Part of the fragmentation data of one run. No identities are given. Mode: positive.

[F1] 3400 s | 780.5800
387.3315 : 5.5
388.3014 : 10.4
389.3293 : 8.5
390.3335 : 8.7
391.3224 : 9.8
392.3199 : 22.5
393.3129 : 25.2
394.3005 : 12.8
418.3379 : 1.8
419.4192 : 3.2
420.3424 : 2.2
611.5808 : 3.2
638.8677 : 4.0
639.6410 : 100.0
640.5083 : 1.7
721.5359 : 6.0
761.6510 : 3.9
762.7095 : 11.6

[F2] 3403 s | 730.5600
95.0851 : 4.9
97.1007 : 6.5
111.1161 : 4.0
124.9989 : 3.5
184.0722 : 100.0
266.2826 : 3.7
294.3141 : 2.9
295.3179 : 3.2
337.2717 : 9.7
338.2756 : 13.4
339.2828 : 10.8
340.2908 : 16.9
341.2939 : 7.5
365.3021 : 3.7
366.3049 : 6.9
367.3112 : 4.7
392.2863 : 2.4
589.5554 : 2.8

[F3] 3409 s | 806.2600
163.0596 : 3.4
184.0722 : 20.5
223.0619 : 2.4
225.0419 : 1.4
237.0779 : 100.0
238.0785 : 27.8
239.0744 : 27.2
311.0966 : 6.0
312.0968 : 2.5
313.0935 : 3.0

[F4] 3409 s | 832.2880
104.8923 : 2.2
124.9986 : 2.2
146.9807 : 20.9
157.9524 : 2.0
182.9857 : 2.2
184.0719 : 100.0
191.1996 : 2.3
212.9740 : 1.8
237.0778 : 16.4
341.3076 : 3.2
353.7546 : 2.2
359.6608 : 2.1
415.3024 : 2.0
502.7959 : 2.0
513.9694 : 2.4
627.5283 : 8.2
648.5624 : 2.9
649.5101 : 35.1

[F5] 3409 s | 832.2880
184.0670 : 11.5
237.2231 : 3.3
355.1256 : 3.7
478.4609 : 2.8
503.2664 : 1.8
647.5785 : 7.4
649.6846 : 15.3
673.5077 : 1.8
691.7140 : 2.6
745.7213 : 1.8
754.4739 : 2.1
755.2755 : 30.3
772.7279 : 11.5
773.5858 : 100.0
774.4768 : 4.2
789.5718 : 2.6
813.8352 : 5.4
814.6897 : 5.2

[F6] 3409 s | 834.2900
184.0391 : 7.4
355.1644 : 1.8
445.1297 : 1.2
649.6680 : 5.0
650.7875 : 1.5
651.5934 : 15.9
747.7524 : 1.3
757.3619 : 3.2
774.7339 : 12.0
775.6345 : 100.0
776.6942 : 3.0
791.5907 : 3.5
815.9497 : 1.1

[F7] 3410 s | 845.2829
97.1006 : 7.2
142.8501 : 4.7
146.9810 : 39.5
164.0072 : 6.8
184.0720 : 100.0
273.9861 : 5.3
358.1374 : 4.9
639.5717 : 7.5
640.5714 : 5.7
658.7621 : 4.9
661.5505 : 23.5
662.5585 : 10.5
669.6027 : 4.7
703.5477 : 7.7
704.5623 : 7.4
785.5338 : 18.8
786.5397 : 17.7
809.6740 : 5.2

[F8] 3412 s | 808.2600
146.9810 : 18.0
163.0593 : 4.3
184.0722 : 94.8
185.0755 : 5.4
223.0626 : 3.0
237.0780 : 100.0
238.0786 : 48.0
239.0745 : 68.4
240.0758 : 15.7
241.0708 : 5.8
311.0965 : 4.2
312.0971 : 3.3
313.0946 : 6.6
314.0916 : 1.8
603.5302 : 6.7
624.5637 : 6.2
625.5101 : 12.6
749.4920 : 3.6

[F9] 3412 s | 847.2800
184.0971 : 19.6
185.0606 : 1.3
464.5629 : 1.5
545.9420 : 1.4
580.4335 : 1.5
603.6862 : 2.5
663.6665 : 4.5
664.7968 : 1.7
705.7080 : 36.5
706.6724 : 100.0
707.5481 : 2.4
787.6368 : 52.7
788.6661 : 24.9
803.3376 : 1.9
811.5522 : 2.5
813.8177 : 1.1
829.0294 : 4.2
829.8571 : 3.8

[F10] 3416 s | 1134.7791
484.4451 : 1.4
600.6726 : 1.3
612.8682 : 2.1
630.8228 : 25.0
648.8069 : 3.6
687.6296 : 1.2
742.7417 : 1.8
748.1248 : 1.2
768.8119 : 2.4
792.8333 : 2.9
810.6948 : 6.7
954.8928 : 2.6
970.0203 : 1.3
971.1599 : 1.2
972.2759 : 3.3
972.9027 : 6.0
1116.1631 : 5.2
1116.9496 : 100.0

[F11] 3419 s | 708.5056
184.0720 : 20.3
185.0757 : 5.5
186.0765 : 2.0
439.2007 : 5.1
495.2629 : 69.1
551.3248 : 100.0
607.3873 : 58.6
663.4490 : 12.2

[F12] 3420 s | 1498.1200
732.8497 : 15.8
734.6829 : 37.8
735.7976 : 70.8
736.6925 : 54.2
737.8521 : 27.3
738.6130 : 17.0
748.7766 : 17.1
749.7382 : 18.2
761.4191 : 36.8
762.6866 : 66.8
763.7247 : 100.0
764.6266 : 44.1
776.7742 : 79.0
778.6742 : 23.6
796.5698 : 25.9
881.8563 : 17.1
885.5773 : 19.5
1439.3850 : 33.5

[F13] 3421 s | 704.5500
184.0316 : 10.7
185.0068 : 2.1
339.3163 : 5.4
340.3149 : 8.2
341.3034 : 6.0
364.3194 : 23.1
365.3112 : 33.0
366.2907 : 18.5
366.9065 : 1.3
390.3334 : 3.3
391.3527 : 5.3
392.3404 : 3.9
535.6051 : 1.9
563.6583 : 100.0
685.8080 : 1.1
686.6545 : 16.4

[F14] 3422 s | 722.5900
104.1065 : 1.1
124.9991 : 2.5
184.0721 : 100.0
185.0758 : 25.5
186.0765 : 10.9
598.5480 : 1.4

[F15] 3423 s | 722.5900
184.0404 : 100.0
184.9875 : 33.2
186.0276 : 14.0
598.6294 : 12.8

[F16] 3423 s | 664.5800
551.3961 : 3.3
552.3605 : 12.6
607.6111 : 16.3
608.4455 : 100.0
609.1470 : 5.2
629.6509 : 2.4
646.6878 : 1.6
647.6089 : 1.0

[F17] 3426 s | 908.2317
113.9820 : 2.7
149.0440 : 11.1
184.0731 : 3.1
223.0625 : 13.9
225.0412 : 7.2
266.9985 : 5.0
281.0498 : 20.3
285.0080 : 35.4
299.0602 : 31.8
302.8967 : 2.3
305.9795 : 3.8
341.0162 : 23.3
355.0677 : 100.0
359.0268 : 39.3
371.1010 : 4.1
415.0428 : 3.2
429.0849 : 7.8
830.4146 : 2.4

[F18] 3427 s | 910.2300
149.0437 : 14.1
184.0703 : 12.3
223.0624 : 20.6
225.0426 : 18.1
281.0501 : 32.2
283.0162 : 12.3
285.0077 : 47.5
286.0085 : 11.6
287.0051 : 19.3
299.0592 : 31.2
301.0591 : 12.1
341.0156 : 24.3
355.0675 : 100.0
356.0680 : 33.8
357.0646 : 58.1
359.0276 : 31.1
360.0285 : 17.0
361.0219 : 20.1

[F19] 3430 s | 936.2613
281.1552 : 52.5
283.2755 : 18.6
311.3726 : 23.3
341.0880 : 28.7
355.0740 : 67.5
371.1191 : 92.2
429.1114 : 49.4
445.1872 : 82.7
503.0435 : 23.2
506.4392 : 44.7
518.8973 : 30.6
628.5653 : 20.3
753.8115 : 40.0
876.6851 : 100.0
877.8223 : 90.8
903.9192 : 18.2
918.0044 : 76.6
918.8247 : 47.0

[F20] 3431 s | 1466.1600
718.7015 : 5.9
719.7081 : 6.6
720.6554 : 87.0
721.6617 : 3.6
722.7749 : 1.7
732.6403 : 4.7
733.6984 : 1.8
734.6460 : 17.5
745.6886 : 2.6
746.6813 : 100.0
747.6708 : 13.1
748.7243 : 8.8
760.6482 : 15.7
761.7406 : 2.4
831.8706 : 1.8
903.6946 : 7.5
929.8937 : 6.1
1407.3083 : 8.0

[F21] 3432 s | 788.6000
183.9899 : 100.0
184.9704 : 19.1
185.9735 : 5.6
603.6812 : 1.0
647.5490 : 2.3
665.6591 : 1.0
729.5226 : 2.3
745.5721 : 11.6
769.7540 : 2.8
770.7836 : 1.8

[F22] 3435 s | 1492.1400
605.6592 : 2.2
718.6379 : 2.8
720.6873 : 6.6
732.6753 : 2.1
734.7159 : 2.5
746.6544 : 100.0
747.8328 : 4.8
748.6691 : 2.2
758.6731 : 2.1
760.0338 : 1.4
760.6857 : 16.4
772.6313 : 10.3
774.7178 : 2.7
786.7454 : 1.2
831.7590 : 1.6
929.7805 : 9.1
955.7546 : 1.1
1433.2061 : 4.3

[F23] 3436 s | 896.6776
611.6881 : 5.3
626.5416 : 5.2
647.5939 : 5.5
655.7637 : 6.1
695.7489 : 5.9
702.5618 : 26.6
711.6147 : 100.0
712.6761 : 5.4
713.6495 : 5.2
809.6041 : 8.3
825.7665 : 5.3
836.7142 : 16.7
837.7322 : 22.1
838.7219 : 60.4
840.6473 : 9.2
861.4490 : 8.3
878.7275 : 50.3
880.0242 : 8.3

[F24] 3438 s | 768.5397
184.0580 : 2.5
341.3257 : 1.1
378.3140 : 1.2
379.3605 : 1.2
563.7203 : 2.0
585.6307 : 2.1
627.6252 : 100.0
628.3484 : 4.8
645.6740 : 1.5
708.8960 : 3.9
709.6147 : 71.6
710.3624 : 3.4
725.5902 : 24.4

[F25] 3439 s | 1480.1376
718.7401 : 7.8
720.6798 : 54.5
721.6650 : 19.5
734.6411 : 64.2
735.7084 : 4.4
746.6665 : 100.0
747.6477 : 5.4
748.6726 : 11.8
759.7341 : 10.8
760.6977 : 46.6
761.6852 : 3.4
762.6550 : 8.6
774.7239 : 6.0
903.7672 : 15.9
904.7329 : 15.3
917.7115 : 9.2
943.8440 : 4.0
1421.2566 : 8.1

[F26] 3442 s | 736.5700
124.9991 : 2.8
184.0721 : 100.0
185.0758 : 24.9
186.0765 : 10.5
266.2822 : 1.7
294.3134 : 1.5

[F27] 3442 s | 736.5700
184.0229 : 100.0
184.9984 : 29.7
186.0033 : 11.3
266.2922 : 2.0
294.3238 : 3.4
497.4653 : 1.0
498.3904 : 1.3
590.7407 : 1.0
612.7924 : 2.1

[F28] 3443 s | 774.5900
183.9935 : 100.0
185.0012 : 8.8
185.9855 : 2.3
206.9469 : 1.4
237.0106 : 15.3
311.0535 : 2.2
355.1192 : 3.3
371.1272 : 3.0
385.1913 : 2.4
390.3239 : 4.0
414.3176 : 1.5
459.2154 : 1.3
632.6112 : 2.4
633.6094 : 15.8
650.6528 : 19.8
651.5920 : 3.1
731.5583 : 27.4
756.7269 : 1.8

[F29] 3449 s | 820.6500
184.0200 : 80.2
552.4631 : 1.9
580.5095 : 1.7
635.6658 : 7.1
636.6669 : 2.5
677.6530 : 2.9
678.6635 : 29.3
679.6342 : 100.0
680.5945 : 1.7
696.6791 : 2.4
759.8486 : 10.6
760.6118 : 80.7
761.5837 : 46.6
762.6627 : 21.6
776.0106 : 5.7
776.6461 : 35.9
777.6256 : 17.0
802.6934 : 5.4

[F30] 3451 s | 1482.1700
719.6995 : 5.8
720.6498 : 100.0
721.6250 : 5.8
734.6949 : 17.1
735.6610 : 6.7
736.7527 : 3.2
746.6593 : 6.6
747.7078 : 11.8
748.6888 : 7.9
760.7025 : 3.1
761.8667 : 7.2
762.6758 : 68.8
763.6551 : 6.2
764.6571 : 2.8
776.7803 : 13.0
903.7836 : 3.6
945.6814 : 10.3
1423.1357 : 7.5

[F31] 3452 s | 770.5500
184.0386 : 21.2
530.4818 : 1.3
586.6134 : 1.1
587.6161 : 1.1
627.6587 : 1.6
628.7531 : 8.1
629.6369 : 100.0
630.4260 : 5.3
709.7041 : 4.0
710.6399 : 47.2
711.6190 : 24.0
726.6296 : 7.7
727.6028 : 4.8

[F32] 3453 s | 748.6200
184.0103 : 100.0
184.9856 : 20.7
185.9810 : 7.2
364.3204 : 2.3
605.6833 : 1.0
606.6824 : 1.3
607.5978 : 12.3
624.6128 : 6.0

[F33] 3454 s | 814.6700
124.9991 : 3.9
184.0721 : 100.0
185.0758 : 23.1
186.0765 : 11.7

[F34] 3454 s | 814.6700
184.0047 : 100.0
185.0004 : 23.3
185.9736 : 10.1
187.0153 : 1.1
629.6691 : 2.2
673.5924 : 2.8
754.6304 : 2.6
755.6279 : 1.3
771.6351 : 4.6
795.6935 : 8.0
796.6925 : 10.1

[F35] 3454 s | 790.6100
184.0351 : 100.0
185.0089 : 20.2
186.0439 : 4.4
406.3613 : 2.0
610.7719 : 2.2
649.5828 : 11.6
731.5972 : 2.0
746.4729 : 1.5
747.5742 : 12.8
772.7040 : 2.2

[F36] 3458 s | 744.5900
184.0326 : 77.5
478.3779 : 1.4
480.4055 : 1.2
504.3872 : 5.3
603.5883 : 100.0
604.2489 : 4.1
605.0087 : 1.0
683.6635 : 3.7
684.5874 : 31.3
685.5710 : 18.7
726.6692 : 1.5

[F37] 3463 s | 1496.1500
732.6641 : 2.3
733.7518 : 4.6
734.6854 : 97.8
735.8600 : 2.0
736.6294 : 1.3
747.7905 : 2.7
748.7136 : 17.2
749.8538 : 1.2
761.9387 : 4.3
762.7082 : 100.0
763.6834 : 6.0
764.7784 : 2.1
776.7205 : 16.5
819.8322 : 1.1
847.8019 : 1.4
917.7512 : 7.2
945.8739 : 5.8
1437.2415 : 7.2

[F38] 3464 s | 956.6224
91.1116 : 2.3
208.9582 : 2.3
252.2668 : 14.6
253.2696 : 9.0
264.2669 : 100.0
265.2700 : 75.7
266.2735 : 18.4
271.1199 : 3.0
282.2772 : 9.1
283.2798 : 7.5
396.3097 : 2.6
525.9146 : 3.2
616.6187 : 4.9
618.3112 : 3.2
637.2056 : 3.1
641.0403 : 2.8
808.6564 : 3.3
948.0939 : 3.0

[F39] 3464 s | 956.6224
264.2375 : 39.1
265.2916 : 28.3
266.2852 : 11.3
346.1855 : 3.7
602.6482 : 6.5
612.7025 : 24.2
613.7126 : 56.8
614.7063 : 100.0
615.7240 : 7.0
616.7679 : 15.1
630.6492 : 20.4
631.6965 : 40.7
632.6622 : 92.3
703.6283 : 3.7
773.7742 : 5.1
793.8021 : 3.8
794.8190 : 7.8
938.8527 : 10.4

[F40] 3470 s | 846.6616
184.1119 : 17.2
561.3857 : 1.8
562.7775 : 2.6
564.3026 : 2.5
590.4041 : 2.1
661.6785 : 29.3
663.6646 : 2.6
705.6501 : 100.0
706.6831 : 2.7
724.6141 : 1.7
783.7667 : 3.6
786.6506 : 8.3
787.6809 : 20.1
788.7413 : 20.1
802.0686 : 3.4
803.6735 : 7.4
816.7526 : 2.0
828.8446 : 10.0

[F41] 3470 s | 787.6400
184.0644 : 100.0
185.1049 : 18.1
417.3495 : 1.2
525.6400 : 3.0
602.6997 : 1.1
604.6500 : 1.6
710.7402 : 1.1
727.9093 : 2.6
728.7283 : 9.8
729.7745 : 1.4
738.4672 : 1.5
769.7361 : 12.2

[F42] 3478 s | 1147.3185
267.0647 : 2.8
281.0323 : 12.4
325.0327 : 4.0
341.0725 : 7.2
355.0387 : 28.6
356.0428 : 16.0
371.1546 : 4.7
429.0712 : 26.4
430.1776 : 22.0
445.2860 : 6.1
446.2333 : 4.7
503.1110 : 12.5
504.1952 : 7.5
576.9984 : 3.6
578.1666 : 2.8
1096.1139 : 6.1
1111.2849 : 18.7
1112.3795 : 100.0

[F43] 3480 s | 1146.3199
249.1746 : 2.9
267.0657 : 6.9
281.1122 : 15.9
325.1143 : 4.8
341.0797 : 15.8
355.1270 : 36.7
371.1305 : 9.5
414.9836 : 3.7
429.1518 : 60.3
445.0790 : 10.1
503.2052 : 23.1
618.7704 : 4.4
873.2432 : 2.9
889.2694 : 3.2
1095.3440 : 3.3
1109.5211 : 4.9
1110.6825 : 26.4
1111.3892 : 100.0

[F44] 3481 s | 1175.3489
267.0631 : 17.9
281.0661 : 25.3
325.0213 : 9.9
325.9293 : 9.3
341.0588 : 26.9
342.0375 : 14.6
355.1577 : 61.7
356.2190 : 55.3
371.1849 : 20.6
429.0843 : 100.0
430.0984 : 41.5
445.2349 : 14.9
446.2446 : 17.4
503.1633 : 29.1
504.1141 : 11.9
577.4007 : 10.3
1033.3940 : 10.8
1112.3259 : 61.6

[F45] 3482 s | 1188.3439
261.8584 : 24.1
478.3526 : 28.1
528.2811 : 33.3
625.5728 : 39.3
764.8005 : 21.1
776.6366 : 22.7
782.6936 : 45.1
795.9155 : 72.0
807.2834 : 27.6
833.8325 : 21.1
899.7097 : 100.0
917.9679 : 29.5
961.9541 : 34.0
1046.5668 : 65.8
1084.2296 : 40.3
1130.2491 : 31.5
1133.0330 : 26.8
1172.0364 : 56.6

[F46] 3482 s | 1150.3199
282.1010 : 6.2
283.1356 : 6.4
341.0742 : 4.3
355.1135 : 16.0
356.1774 : 15.8
357.0885 : 7.3
358.1551 : 5.7
429.1635 : 10.9
430.0811 : 13.1
431.2421 : 14.6
432.2002 : 8.5
433.2368 : 6.9
445.2192 : 5.2
503.2075 : 4.8
505.0997 : 7.8
506.1923 : 5.6
1114.2936 : 31.4
1115.4135 : 100.0

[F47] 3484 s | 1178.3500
281.0710 : 31.3
282.1336 : 26.1
341.0822 : 47.5
341.9929 : 37.7
355.1581 : 91.7
356.1357 : 41.8
357.0319 : 100.0
371.1028 : 37.7
429.0607 : 61.9
430.0696 : 73.2
431.1898 : 95.4
432.2218 : 26.0
445.2834 : 29.3
504.2404 : 30.6
505.1180 : 30.4
756.6227 : 31.0
1099.3354 : 33.8
1115.4247 : 69.5

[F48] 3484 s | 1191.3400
356.1218 : 28.3
376.2778 : 25.5
568.4097 : 18.8
642.6584 : 20.6
647.4601 : 18.7
742.6442 : 53.8
775.6014 : 31.3
784.8204 : 84.2
824.6495 : 28.1
825.6198 : 20.6
839.9065 : 30.7
868.6173 : 42.8
933.6310 : 21.2
984.5122 : 60.1
994.1650 : 25.1
1049.6533 : 48.5
1174.1591 : 67.0
1191.3395 : 100.0

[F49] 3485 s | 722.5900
124.9992 : 1.6
146.9810 : 1.2
184.0721 : 100.0
185.0758 : 24.5
186.0765 : 11.7
598.5490 : 6.5

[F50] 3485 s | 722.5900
183.9862 : 100.0
184.9726 : 36.3
185.9742 : 11.0
484.4128 : 1.2
581.5444 : 1.9
598.6063 : 15.2
677.7021 : 1.1
679.5502 : 1.2
704.6061 : 2.2

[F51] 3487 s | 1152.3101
115.9860 : 72.9
136.0182 : 86.0
147.9788 : 76.0
163.9841 : 76.0
179.1679 : 85.0
184.0720 : 92.9
231.7758 : 100.0
304.8557 : 85.1
318.0032 : 78.5
327.0607 : 91.7
531.8797 : 88.3
657.0256 : 84.3
921.0345 : 80.8
1048.0710 : 83.3

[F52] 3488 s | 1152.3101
283.1765 : 3.3
342.1067 : 5.4
343.1944 : 4.1
344.1578 : 5.0
355.2664 : 4.7
356.1348 : 6.0
357.1328 : 12.5
430.1782 : 4.0
431.2238 : 12.4
432.2307 : 5.1
433.2163 : 6.3
506.3343 : 5.0
507.4720 : 4.2
508.1046 : 3.7
1101.2219 : 3.4
1115.9512 : 10.1
1117.3142 : 100.0
1117.9772 : 3.3

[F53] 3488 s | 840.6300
184.0323 : 100.0
185.0467 : 19.8
185.9861 : 4.9
262.0512 : 1.8
524.5001 : 1.2
525.4894 : 1.6
555.5435 : 1.0
653.6489 : 2.2
654.6943 : 3.7
655.6698 : 88.0
656.5089 : 2.0
657.4690 : 2.2
753.7933 : 1.5
780.7349 : 1.8
781.7114 : 1.7
782.6261 : 1.2
793.6768 : 1.3

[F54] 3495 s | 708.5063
184.0721 : 27.1
185.0759 : 6.2
186.0761 : 3.1
439.2004 : 5.2
452.3700 : 1.1
495.2628 : 71.7
551.3246 : 100.0
607.3870 : 57.7
663.4491 : 9.8

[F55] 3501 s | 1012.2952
251.0940 : 3.9
267.0262 : 5.3
281.2484 : 17.7
325.1416 : 3.8
341.1270 : 12.7
355.2075 : 40.6
371.2718 : 6.7
429.1983 : 77.5
445.2570 : 15.0
503.1889 : 44.5
519.0500 : 2.7
950.2161 : 3.8
955.4945 : 2.7
963.1017 : 100.0
963.7843 : 3.4
977.3956 : 24.1
994.0454 : 3.6
995.0151 : 3.8

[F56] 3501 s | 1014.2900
281.0775 : 32.7
282.0919 : 11.8
282.9919 : 13.0
357.1394 : 22.7
371.0227 : 11.7
372.1790 : 11.8
429.0450 : 39.5
430.1740 : 36.7
431.1550 : 25.3
503.1974 : 35.8
504.2353 : 14.1
505.2180 : 35.0
577.8650 : 13.3
653.1661 : 11.4
949.4637 : 31.9
964.2970 : 37.7
965.3776 : 100.0
979.3561 : 71.4

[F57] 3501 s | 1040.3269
250.9573 : 10.6
267.0232 : 8.8
281.0848 : 61.7
299.1865 : 6.0
324.9699 : 6.1
341.0945 : 40.1
341.7866 : 3.9
355.0857 : 67.2
371.0837 : 33.1
415.0659 : 6.0
429.0856 : 100.0
445.2463 : 27.5
503.0802 : 87.5
563.3175 : 3.9
577.0963 : 6.1
947.0499 : 4.5
963.0956 : 44.4
977.3531 : 30.9

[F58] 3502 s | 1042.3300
267.0614 : 13.8
281.0736 : 48.8
282.1316 : 14.6
283.0812 : 16.4
341.0747 : 16.3
355.1546 : 47.1
356.1639 : 28.2
357.1740 : 33.9
373.1656 : 12.6
429.1061 : 100.0
430.0684 : 40.3
431.2338 : 26.9
447.2396 : 12.7
503.2675 : 42.2
504.2406 : 45.5
505.1244 : 62.4
965.1831 : 85.8
979.2953 : 14.8

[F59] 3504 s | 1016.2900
266.9608 : 9.1
281.1936 : 16.9
283.1800 : 16.5
341.3187 : 8.9
355.1568 : 9.4
356.1664 : 9.4
357.1647 : 17.8
373.1270 : 8.3
430.2382 : 14.8
431.1315 : 31.5
432.1638 : 11.5
503.1413 : 9.0
505.2950 : 16.5
506.2547 : 19.2
623.6661 : 17.2
967.2897 : 100.0
981.4221 : 35.2
998.5243 : 7.2

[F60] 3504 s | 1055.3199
355.3071 : 3.2
356.1630 : 4.1
433.3178 : 100.0
505.2480 : 17.4
599.6718 : 3.2
645.5704 : 23.7
647.6003 : 4.4
693.6949 : 5.6
708.5355 : 7.0
743.4829 : 11.2
799.7430 : 3.7
845.2111 : 5.2
919.8071 : 3.4
934.8516 : 6.4
956.8794 : 4.7
978.2094 : 9.4
991.7292 : 13.7
1037.8634 : 31.7

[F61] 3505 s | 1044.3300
283.0237 : 18.0
341.0481 : 19.1
355.1557 : 41.7
356.0989 : 16.3
357.1013 : 37.2
358.1278 : 30.4
373.0164 : 25.9
429.1243 : 32.4
430.0938 : 21.9
431.1385 : 30.7
445.0491 : 19.5
446.8625 : 24.7
504.1483 : 25.7
505.1737 : 59.0
506.4490 : 22.3
745.4392 : 17.0
966.5591 : 47.3
967.3274 : 100.0

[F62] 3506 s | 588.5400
262.2520 : 51.6
280.2775 : 3.4
285.2831 : 3.0
286.2905 : 2.1
287.3223 : 2.1
313.2598 : 33.2
314.2660 : 54.2
315.2779 : 37.8
447.3799 : 1.4
525.4512 : 1.5
551.6954 : 2.6
552.6793 : 5.2
553.5686 : 100.0
554.5579 : 2.9
558.7225 : 4.7
570.0318 : 7.0
570.6503 : 69.8
571.5203 : 49.2

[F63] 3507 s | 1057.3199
313.3149 : 9.1
355.1101 : 10.1
406.1946 : 8.8
433.3479 : 96.0
434.3154 : 100.0
435.2746 : 13.6
446.2018 : 14.9
505.2848 : 27.9
506.3059 : 14.8
607.3000 : 8.2
645.6309 : 24.6
646.4755 : 25.3
649.4471 : 10.3
695.4679 : 9.5
858.9906 : 7.8
995.0704 : 9.4
1039.0006 : 27.0
1040.0446 : 18.2

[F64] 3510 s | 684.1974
149.0441 : 29.4
167.0545 : 6.6
221.0832 : 36.5
223.0623 : 5.9
225.0417 : 31.3
239.0936 : 18.2
266.9975 : 3.3
281.0498 : 13.0
285.0083 : 21.8
295.1017 : 3.1
299.0603 : 17.1
341.0163 : 64.7
355.0683 : 58.4
359.0268 : 100.0
400.9829 : 11.7
418.9933 : 7.2
429.0868 : 35.1
475.0013 : 6.0

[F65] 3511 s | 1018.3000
431.1320 : 32.4
968.8240 : 35.6
969.4342 : 100.0
983.4307 : 56.3

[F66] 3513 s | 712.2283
119.0680 : 2.0
235.2766 : 2.8
266.2823 : 100.0
294.3131 : 17.2
296.1173 : 2.4
297.8044 : 2.5
341.0251 : 2.6
355.0677 : 5.4
439.2998 : 4.8

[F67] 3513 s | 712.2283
266.2258 : 100.0
267.0279 : 4.3
294.3033 : 14.9
312.3418 : 5.1
355.0614 : 5.4
420.3741 : 5.1
429.1011 : 30.1
439.4948 : 20.4
453.3568 : 8.4
551.6132 : 14.2
587.5714 : 4.4
593.1563 : 12.6
653.6139 : 7.0
665.5687 : 5.9
666.5186 : 24.5
667.4849 : 15.5
694.5536 : 20.5
695.4938 : 13.6

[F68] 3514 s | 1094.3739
492.2197 : 34.7
605.6141 : 77.8
607.5757 : 71.2
625.5597 : 33.8
767.7985 : 35.1
769.6688 : 42.6
787.6379 : 36.7
797.2847 : 44.7
810.9027 : 38.2
865.9106 : 34.5
952.7213 : 52.4
1012.9846 : 43.3
1032.0115 : 38.9
1034.5811 : 51.4
1036.8800 : 34.4
1048.9563 : 40.4
1075.8743 : 100.0
1077.0078 : 92.8

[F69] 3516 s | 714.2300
215.1920 : 30.8
266.3134 : 71.1
267.2905 : 88.6
309.3151 : 46.8
355.1771 : 46.5
378.2489 : 66.3
431.1610 : 33.6
440.5053 : 58.6
447.1008 : 46.4
481.3357 : 44.7
531.5869 : 25.6
624.1787 : 28.8
654.4844 : 49.3
669.4900 : 35.4
678.4786 : 35.7
695.8163 : 30.6
696.7458 : 100.0
697.8878 : 48.8

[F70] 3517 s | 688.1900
149.0438 : 41.6
221.0829 : 29.0
223.0790 : 28.2
225.0415 : 31.4
227.0378 : 21.9
341.0154 : 21.0
343.0134 : 66.2
344.0142 : 25.7
345.0116 : 21.7
357.0652 : 60.2
358.0653 : 25.3
359.0294 : 33.7
360.0269 : 39.8
361.0237 : 100.0
362.0237 : 41.8
363.0216 : 45.1
431.0843 : 31.5
433.0818 : 25.0

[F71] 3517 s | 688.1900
341.1067 : 5.2
342.1313 : 5.3
343.0325 : 19.1
344.0103 : 6.5
345.0528 : 6.8
355.1404 : 5.8
356.1307 : 6.5
357.1000 : 18.4
358.0818 : 8.3
359.0933 : 8.7
429.1325 : 13.0
430.1513 : 27.6
431.1319 : 100.0
432.1294 : 62.6
433.1352 : 82.8
653.6306 : 4.4
670.7816 : 4.0
671.6401 : 21.9

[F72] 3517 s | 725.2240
113.0946 : 4.0
116.0091 : 4.4
120.8647 : 4.5
120.9652 : 13.9
146.9807 : 100.0
164.0070 : 15.1
184.0717 : 7.8
266.2849 : 5.0
327.9299 : 4.4
347.2954 : 4.8
441.2348 : 6.9
542.4949 : 9.6
579.5295 : 23.4
583.5151 : 5.0
600.5587 : 14.7
601.5081 : 12.7
615.0900 : 4.6

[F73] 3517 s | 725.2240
184.1007 : 2.8
361.2747 : 14.3
362.3654 : 12.1
364.2344 : 54.7
365.2965 : 32.3
386.3695 : 4.1
579.6940 : 7.4
600.6604 : 20.4
601.6167 : 100.0
624.5432 : 8.0
627.6027 : 10.5
666.5483 : 13.2
679.6946 : 4.2
680.5562 : 14.9
681.5801 : 33.1
682.5222 : 16.4
706.7551 : 10.2
707.6737 : 15.1

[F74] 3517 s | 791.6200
98.9837 : 1.6
124.9991 : 7.6
184.0721 : 100.0
185.0758 : 31.4
186.0765 : 21.4
187.0798 : 2.5

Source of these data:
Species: Mus musculus
Acquired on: LTQ Orbitrap Velos
Material: lung
Method: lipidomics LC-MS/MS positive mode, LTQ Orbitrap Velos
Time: 7 days
Data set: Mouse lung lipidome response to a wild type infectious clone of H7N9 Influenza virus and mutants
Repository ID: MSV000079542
